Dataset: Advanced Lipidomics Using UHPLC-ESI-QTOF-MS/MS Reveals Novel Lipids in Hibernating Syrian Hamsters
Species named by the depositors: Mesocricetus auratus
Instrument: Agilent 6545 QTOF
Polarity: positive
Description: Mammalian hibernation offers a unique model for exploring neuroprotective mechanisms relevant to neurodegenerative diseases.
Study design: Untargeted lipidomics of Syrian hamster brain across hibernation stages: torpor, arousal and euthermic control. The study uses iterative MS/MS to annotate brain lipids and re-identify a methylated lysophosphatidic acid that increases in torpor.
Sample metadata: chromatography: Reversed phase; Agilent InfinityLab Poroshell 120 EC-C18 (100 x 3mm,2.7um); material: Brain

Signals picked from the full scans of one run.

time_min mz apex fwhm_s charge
16.46 267.0166 5.3e2 83 -
16.46 107.9666 4.4e2 14 -
16.46 654.9936 4.1e2 40 -
16.46 327.3809 3.9e2 28 -
16.46 423.3371 3.6e2 5 -
16.46 686.9828 3.6e2 60 -
16.46 190.1257 3.1e2 7 -
16.48 401.3473 4.3e2 19 -
16.48 696.6488 3.3e2 32 -
16.48 300.9893 3.2e2 4 -
16.48 477.3669 2.9e2 9 -
16.49 556.4417 1.3e3 414 -
16.49 101.1074 1.0e3 70 -
16.49 182.1648 6.3e2 32 -
16.49 363.3098 4.6e2 26 -
16.49 419.3146 4.0e2 15 -
16.49 924.0141 3.2e2 6 -
16.49 131.1624 5.8e2 46 -
16.49 644.9950 5.5e2 228 -
16.49 672.5255 3.6e2 27 -
16.52 541.4503 5.2e2 61 -
16.52 608.3841 3.4e2 21 -
16.52 294.2067 3.4e2 4 -
16.52 590.4636 4.7e2 57 -
16.52 784.9804 3.3e2 15 -
16.52 509.0208 3.0e2 9 -
16.53 392.2877 3.5e2 25 -
16.53 419.2757 2.8e2 7 -
16.55 629.0002 3.3e2 7 -
16.56 172.1148 4.0e2 14 -
16.56 589.5301 3.3e2 14 -
16.56 732.5451 2.7e2 10 -
16.56 226.9892 4.1e2 5 -
16.56 169.9669 3.2e2 12 -
16.56 575.0273 3.1e2 4 -
16.59 768.9854 4.6e2 75 -
16.59 178.1340 4.2e2 15 -
16.59 202.2166 3.8e2 4 -
16.59 588.9846 3.4e2 31 -
16.62 128.1256 6.8e2 29 -
